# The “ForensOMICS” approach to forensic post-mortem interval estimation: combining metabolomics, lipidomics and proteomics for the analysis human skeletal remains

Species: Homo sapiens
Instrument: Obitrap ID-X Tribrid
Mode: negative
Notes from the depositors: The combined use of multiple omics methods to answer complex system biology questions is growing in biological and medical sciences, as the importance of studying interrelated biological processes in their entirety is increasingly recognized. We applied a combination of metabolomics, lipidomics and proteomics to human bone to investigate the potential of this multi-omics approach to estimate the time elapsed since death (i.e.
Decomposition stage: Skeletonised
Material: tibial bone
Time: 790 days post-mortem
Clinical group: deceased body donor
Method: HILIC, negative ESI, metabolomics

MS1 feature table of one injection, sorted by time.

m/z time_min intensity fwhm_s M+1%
735.432 7.89 2.7e4 7 -
755.350 7.90 3.8e4 9 -
924.650 7.91 6.3e4 5 47
759.574 7.91 5.2e4 11 59
906.630 7.91 3.9e4 5 50
667.448 7.92 5.7e4 8 47
640.433 7.93 4.7e4 5 -
609.527 7.94 9.7e4 3 -
469.911 7.95 2.4e4 14 -
841.640 7.96 5.9e4 5 48
531.440 7.96 5.4e4 5 -
612.298 7.96 2.7e4 4 -
630.808 7.96 2.6e4 9 -
445.258 7.97 9.5e4 21 -
637.321 7.97 2.7e4 9 -
815.625 8.00 4.3e4 7 -
671.581 8.00 4.1e4 5 68
613.514 8.01 8.0e4 5 31
624.447 8.02 1.1e5 5 48
471.382 8.02 8.0e4 5 29
588.492 8.02 5.2e4 7 36
722.435 8.02 4.6e4 5 49
1009.861 8.03 1.0e5 4 65
895.775 8.03 1.0e5 7 66
1103.028 8.03 6.5e4 3 74
599.478 8.03 6.1e4 5 -
967.815 8.03 5.9e4 4 56
721.433 8.03 5.5e4 5 -
862.637 8.03 4.0e4 4 -
1114.020 8.03 3.7e4 4 66
748.553 8.03 3.0e4 5 58
737.427 8.03 2.6e4 4 -
623.534 8.04 1.1e5 5 37
620.442 8.04 4.0e4 5 -
818.589 8.04 4.0e4 5 73
696.505 8.04 3.8e4 5 41
650.500 8.04 3.6e4 4 -
538.517 8.04 3.4e4 4 -
678.532 8.04 3.1e4 5 -
645.382 8.04 2.4e4 9 -
581.524 8.05 1.1e5 5 30
618.444 8.05 4.9e4 4 -
571.495 8.05 4.3e4 5 37
695.500 8.05 3.6e4 4 -
613.422 8.05 3.1e4 6 -
597.501 8.05 2.7e4 4 -
725.606 8.06 4.0e4 5 56
846.414 8.06 3.0e4 22 -
703.443 8.06 2.9e4 13 -
618.521 8.08 8.3e4 5 44
634.539 8.09 5.2e4 11 -
645.539 8.09 5.0e4 4 -
704.808 8.09 2.5e4 18 -
635.524 8.10 1.1e5 6 -
714.841 8.11 3.1e4 55 -
624.510 8.11 2.9e4 10 -
968.676 8.12 5.1e4 5 60
572.479 8.12 4.6e4 5 37
725.492 8.12 3.2e4 4 -
657.505 8.13 4.3e4 7 54
636.527 8.13 4.2e4 6 -
588.836 8.13 2.8e4 24 -
698.795 8.13 2.3e4 27 -
665.514 8.14 4.9e4 5 -
376.902 8.14 3.3e4 64 -
1187.264 8.14 3.2e4 4 -
682.822 8.14 2.8e4 6 -
697.573 8.14 2.5e4 8 -
632.443 8.16 3.4e4 4 -
627.532 8.16 3.1e4 13 -
630.444 8.16 2.9e4 4 -
664.511 8.17 1.1e5 5 -
551.502 8.17 6.1e4 6 -
708.824 8.17 4.7e4 55 -
730.538 8.17 2.6e4 6 -
708.567 8.17 2.4e4 4 -
915.605 8.17 2.3e4 12 -
1030.661 8.18 2.9e4 3 -
624.865 8.18 2.4e4 22 -
631.601 8.19 4.3e4 5 51
616.505 8.19 3.5e4 6 61
550.860 8.19 2.5e4 14 -
615.532 8.20 6.9e4 10 60
626.534 8.20 5.2e4 5 -
770.794 8.20 3.0e4 12 -
601.514 8.21 1.2e5 5 38
962.674 8.21 9.1e4 6 60
600.510 8.21 5.8e4 8 -
844.412 8.21 5.6e4 26 -
698.500 8.21 5.3e4 5 58
747.427 8.21 4.9e4 61 -
859.736 8.21 4.0e4 8 -
706.596 8.21 3.8e4 4 -
611.542 8.21 3.5e4 15 -
662.545 8.21 3.2e4 5 -
526.865 8.21 2.7e4 5 -
660.555 8.21 2.6e4 7 -
685.340 8.21 2.4e4 7 -
1014.705 8.22 1.1e5 6 71
561.345 8.22 3.1e4 11 -
636.822 8.22 2.8e4 11 -
710.822 8.22 2.4e4 8 -
626.334 8.23 4.6e4 5 43
860.738 8.23 3.6e4 5 -
677.331 8.23 3.4e4 5 46
488.321 8.23 3.3e4 76 -
672.576 8.23 2.7e4 4 -
722.406 8.24 4.9e4 58 -
1082.692 8.24 2.8e4 5 55
612.510 8.25 3.2e4 6 -
1033.601 8.25 2.6e4 5 -
622.539 8.26 5.0e4 12 55
737.591 8.26 4.2e4 5 -
416.282 8.27 6.9e4 32 -
386.860 8.27 2.5e4 4 -
966.617 8.27 2.4e4 4 -
370.242 8.28 4.3e4 81 -
534.282 8.28 3.1e4 34 -
377.294 8.28 2.5e4 15 -
988.690 8.29 6.8e4 6 83
510.347 8.29 2.6e4 19 -
832.604 8.29 2.5e4 6 -
1143.563 8.29 2.5e4 3 -
875.608 8.29 2.4e4 13 -
720.408 8.30 1.0e5 60 -
939.599 8.30 9.4e4 5 53
793.596 8.30 6.8e4 6 49
1007.588 8.30 4.9e4 5 46
933.581 8.30 4.6e4 5 66
589.445 8.30 3.6e4 5 -
1075.574 8.30 3.6e4 4 -
861.582 8.30 3.3e4 6 62
617.352 8.31 7.9e4 81 -
1001.569 8.31 3.4e4 4 45
743.600 8.31 3.2e4 5 -
356.279 8.31 3.0e4 3 -
577.518 8.31 7.8e4 6 50
1127.604 8.31 3.1e4 6 -
790.403 8.31 2.7e4 48 -
618.471 8.31 2.4e4 4 -
913.608 8.32 6.1e4 9 55
466.300 8.32 5.0e4 69 -
795.633 8.32 4.0e4 5 42
725.606 8.33 7.8e4 7 50
845.628 8.33 7.2e4 5 64
1053.599 8.33 4.2e4 5 52
608.319 8.33 2.7e4 37 -
623.522 8.33 2.7e4 5 -
945.646 8.33 2.5e4 4 -
390.873 8.33 2.5e4 22 -
1059.617 8.35 6.1e4 5 54
531.370 8.35 5.6e4 35 -
985.612 8.35 5.4e4 5 66
519.388 8.35 5.2e4 70 -
535.383 8.35 3.9e4 23 -
1121.587 8.35 2.9e4 5 -
812.659 8.35 2.6e4 4 -
823.539 8.35 2.5e4 38 -
545.313 8.35 4.8e4 24 -
644.379 8.35 4.0e4 52 -
618.351 8.35 3.9e4 15 -
799.426 8.35 3.7e4 50 -
440.284 8.35 3.0e4 52 -
802.584 8.35 2.7e4 25 -
981.599 8.35 2.7e4 6 71
835.736 8.35 2.7e4 4 -
739.534 8.35 2.5e4 28 -
733.581 8.35 2.4e4 32 -
582.508 8.37 5.9e4 3 -
965.615 8.38 9.1e4 7 55
858.619 8.38 8.0e4 5 40
819.612 8.38 4.7e4 6 57
769.613 8.38 3.6e4 5 -
1101.589 8.38 2.7e4 4 -
715.573 8.38 2.6e4 5 53
767.605 8.39 3.8e4 5 -
543.440 8.39 3.7e4 5 -
1033.602 8.39 3.4e4 6 -
959.597 8.39 3.3e4 5 -
887.599 8.39 3.0e4 5 -
1027.585 8.39 2.8e4 8 -
973.662 8.40 2.8e4 20 -
909.677 8.40 2.4e4 13 -
482.331 8.41 1.2e5 60 -
844.631 8.41 3.3e4 15 -
683.504 8.42 2.6e4 16 -
694.596 8.42 2.4e4 5 -
743.639 8.43 7.9e4 5 49
739.622 8.43 5.8e4 8 58
615.529 8.43 5.2e4 5 42
656.883 8.43 5.2e4 63 -
712.516 8.43 3.4e4 4 -
748.429 8.43 3.3e4 59 -
873.714 8.43 3.3e4 5 -
588.510 8.44 9.0e4 5 42
509.350 8.45 9.0e4 36 -
631.345 8.45 4.7e4 51 -
868.635 8.45 3.5e4 9 -
759.574 8.45 3.3e4 7 -
518.300 8.45 3.1e4 7 -
